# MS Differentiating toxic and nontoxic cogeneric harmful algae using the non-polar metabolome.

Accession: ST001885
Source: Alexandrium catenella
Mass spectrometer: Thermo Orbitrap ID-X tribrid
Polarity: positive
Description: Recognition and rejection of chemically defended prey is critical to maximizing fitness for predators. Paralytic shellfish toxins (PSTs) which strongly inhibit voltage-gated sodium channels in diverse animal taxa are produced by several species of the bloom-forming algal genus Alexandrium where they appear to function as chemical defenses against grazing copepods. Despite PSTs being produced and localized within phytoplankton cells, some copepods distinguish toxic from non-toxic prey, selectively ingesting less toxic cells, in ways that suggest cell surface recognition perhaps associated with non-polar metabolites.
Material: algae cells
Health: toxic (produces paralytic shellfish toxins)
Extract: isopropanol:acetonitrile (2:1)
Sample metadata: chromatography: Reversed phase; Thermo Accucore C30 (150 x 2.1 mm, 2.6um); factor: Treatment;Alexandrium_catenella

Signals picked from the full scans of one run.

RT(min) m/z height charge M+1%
7.81 875.789 6.5e5 - -
7.82 804.708 4.5e6 1 53
7.82 847.679 3.9e6 1 58
7.82 1090.880 3.5e6 1 83
7.82 797.663 3.3e6 1 62
7.82 820.739 2.5e6 - -
7.82 1046.817 1.7e6 1 60
7.82 1568.385 1.1e6 1 60
7.82 1648.368 9.6e5 1 125
7.82 1698.382 9.4e5 1 95
7.82 1622.353 8.1e5 1 72
7.82 1645.506 6.1e5 - -
7.82 1850.451 4.6e5 - -
7.83 1104.896 2.5e6 1 57
7.83 848.770 1.1e6 1 72
7.83 889.668 6.7e5 - -
7.84 478.389 3.5e6 1 46
7.84 1025.757 1.6e6 1 92
7.84 492.405 1.5e6 1 33
7.84 874.782 6.8e5 - -
7.84 822.746 5.0e5 - -
7.84 929.780 4.7e5 - -
7.85 1160.885 1.4e6 1 97
7.85 1447.038 1.3e6 1 83
7.85 991.852 9.2e5 - -
7.85 867.785 8.6e5 - -
7.85 856.739 8.4e5 1 57
7.85 923.782 4.0e5 - -
7.85 962.875 3.8e5 - -
7.86 906.754 3.8e6 1 81
7.86 1040.864 3.5e6 1 73
7.86 1054.880 2.0e6 1 83
7.86 892.797 1.6e6 - -
7.86 975.741 1.6e6 1 64
7.86 1066.880 1.5e6 1 82
7.86 1080.895 1.1e6 1 62
7.86 1148.864 9.3e5 1 106
7.86 866.781 9.3e5 - -
7.86 1005.867 6.5e5 - -
7.86 1557.134 5.9e5 1 86
7.86 1017.868 5.5e5 - -
7.87 976.833 8.1e5 1 53
7.87 830.724 5.2e5 - -
7.88 849.694 4.3e6 1 57
7.88 902.817 4.1e6 1 73
7.88 872.770 3.9e6 1 53
7.88 1727.418 1.9e6 1 52
7.88 1701.403 1.5e6 1 52
7.88 900.801 1.1e6 1 62
7.88 1072.833 1.0e6 1 70
7.88 1874.525 8.3e5 - -
7.88 1824.504 7.1e5 - -
7.88 886.786 6.7e5 - -
7.89 1672.444 4.3e6 1 57
7.89 1645.427 3.4e6 - -
7.89 951.821 2.6e6 - -
7.89 1848.510 2.6e6 1 58
7.89 1620.417 1.8e6 1 48
7.89 824.682 1.3e6 - -
7.89 823.679 1.3e6 - -
7.89 937.805 9.9e5 - -
7.90 887.193 6.8e5 - -
7.90 873.756 6.7e5 - -
7.91 950.817 4.3e6 - -
7.91 523.472 2.9e6 1 36
7.91 1776.430 1.5e6 1 148
7.91 877.728 1.2e6 - -
7.92 549.488 3.7e6 1 40
7.92 173.448 3.0e6 - -
7.92 1750.415 2.0e6 1 149
7.92 935.781 1.9e6 1 70
7.92 856.739 1.3e6 - -
7.92 927.821 1.1e6 - -
7.92 1850.475 7.4e5 - -
7.93 595.472 1.9e6 1 38
7.93 781.711 1.2e6 - -
7.93 1513.463 1.0e6 1 119
7.93 902.414 8.5e5 - -
7.93 623.504 7.2e5 - -
7.94 1693.428 2.2e6 1 133
7.94 924.801 1.7e6 - -
7.94 1724.399 1.4e6 1 85
7.94 936.801 1.3e6 - -
7.94 1779.441 8.0e5 - -
7.95 1674.459 8.8e5 - -
7.95 994.785 7.2e5 - -
7.96 790.765 2.1e6 1 69
7.96 780.708 1.7e6 - -
7.96 764.749 1.3e6 - -
7.96 536.438 1.2e6 - -
7.96 1753.426 9.8e5 - -
7.97 1174.880 3.1e6 1 79
7.97 954.791 2.3e6 1 70
7.97 766.650 2.2e6 1 71
7.97 1778.438 1.5e6 - -
7.97 830.724 1.0e6 - -
7.97 877.869 7.2e5 1 80
7.97 1822.494 6.6e5 - -
7.97 1073.836 4.6e5 - -
7.98 949.795 3.3e6 - -
7.98 1823.506 2.8e6 1 127
7.98 1803.449 1.3e6 1 62
7.98 915.684 8.8e5 - -
7.98 891.886 7.9e5 - -
7.98 1828.460 7.1e5 1 101
7.99 391.284 4.4e6 - -
7.99 1030.880 3.3e6 1 61
7.99 974.817 1.4e6 - -
7.99 1098.848 1.3e6 1 77
7.99 1849.519 1.3e6 1 105
7.99 1874.525 8.6e5 1 84
7.99 962.817 7.9e5 - -
7.99 977.836 7.6e5 - -
7.99 1850.255 4.6e5 1 106
7.99 686.612 4.6e5 - -
7.99 941.699 4.3e5 - -
8.00 478.389 3.7e6 1 32
8.00 1040.864 2.8e6 1 76
8.00 951.741 2.3e6 1 71
8.00 492.405 1.7e6 - -
8.00 975.741 1.5e6 1 90
8.00 932.770 1.2e6 1 72
8.00 858.755 6.9e5 - -
8.00 458.420 6.4e5 - -
8.00 959.789 5.3e5 - -
8.01 1054.880 2.4e6 1 57
8.01 998.818 8.4e5 - -
8.01 1162.898 8.2e5 - -
8.01 279.159 5.8e5 - -
8.01 950.798 3.8e5 - -
8.01 1186.901 1.5e6 1 116
8.02 1801.513 1.3e6 1 39
8.02 968.770 9.3e5 - -
8.02 1780.457 5.8e5 1 85
8.03 924.802 4.4e6 1 64
8.03 1749.488 3.8e6 1 128
8.03 1775.502 2.9e6 1 81
8.03 1728.429 1.0e6 1 109
8.03 917.700 5.7e5 - -
8.03 943.697 5.0e5 - -
8.03 1190.923 4.6e5 - -
8.04 934.786 4.5e6 1 66
8.04 928.833 4.2e6 1 63
8.04 882.755 3.3e6 1 62
8.04 1725.482 2.6e6 1 33
8.04 850.698 1.2e6 1 54
8.04 1754.445 9.1e5 1 140
8.04 1702.415 9.0e5 1 81
8.04 1805.465 5.9e5 - -
8.04 1501.128 5.1e5 - -
8.04 891.685 4.6e5 1 69
8.04 1043.883 4.2e5 - -
8.05 832.739 3.2e6 1 42
8.05 806.723 2.0e6 1 62
8.05 1284.990 7.8e5 - -
8.05 981.831 7.3e5 - -
8.05 1092.895 7.0e5 - -
8.06 1652.400 1.2e6 1 118
8.06 1270.974 1.1e6 1 91
8.06 1586.481 8.5e5 1 96
8.06 1595.413 8.1e5 1 72
8.06 1205.851 6.3e5 - -
8.07 1697.460 3.7e6 1 99
8.07 1621.429 3.5e6 1 138
8.07 956.807 1.9e6 1 83
8.07 1671.444 1.8e6 1 120
8.07 852.765 1.4e6 1 61
8.07 1679.419 1.2e6 - -
8.07 1686.464 4.8e5 - -
8.07 1286.997 4.8e5 - -
8.08 1720.466 4.5e6 1 163
8.08 867.812 2.6e6 1 24
8.08 1185.000 1.1e6 - -
8.08 848.770 9.7e5 - -
8.08 815.653 9.5e5 - -
8.08 980.828 9.1e5 - -
8.08 1977.584 8.7e5 1 123
8.09 1188.917 1.2e6 - -
8.09 1066.880 9.9e5 1 61
8.10 850.786 4.0e6 1 72
8.10 495.441 4.0e6 1 41
8.10 1550.353 2.9e6 1 99
8.10 835.750 2.1e6 1 45
8.10 836.770 2.0e6 1 56
8.10 808.739 9.9e5 1 34
8.10 523.472 9.7e5 - -
8.10 361.222 6.3e5 - -
8.11 1519.382 2.5e6 1 103
8.11 1602.384 1.3e6 1 104
8.11 1186.004 1.2e6 - -
8.11 1086.870 7.5e5 - -
8.11 867.666 7.3e5 - -
8.12 773.663 2.3e6 1 38
8.12 1189.920 9.0e5 - -
8.12 521.457 4.9e5 - -
8.12 1475.069 1.6e6 1 66
8.12 1628.399 1.2e6 1 104
8.12 1678.415 1.0e6 1 139
8.12 824.771 5.3e5 - -
8.13 1451.301 4.5e6 1 99
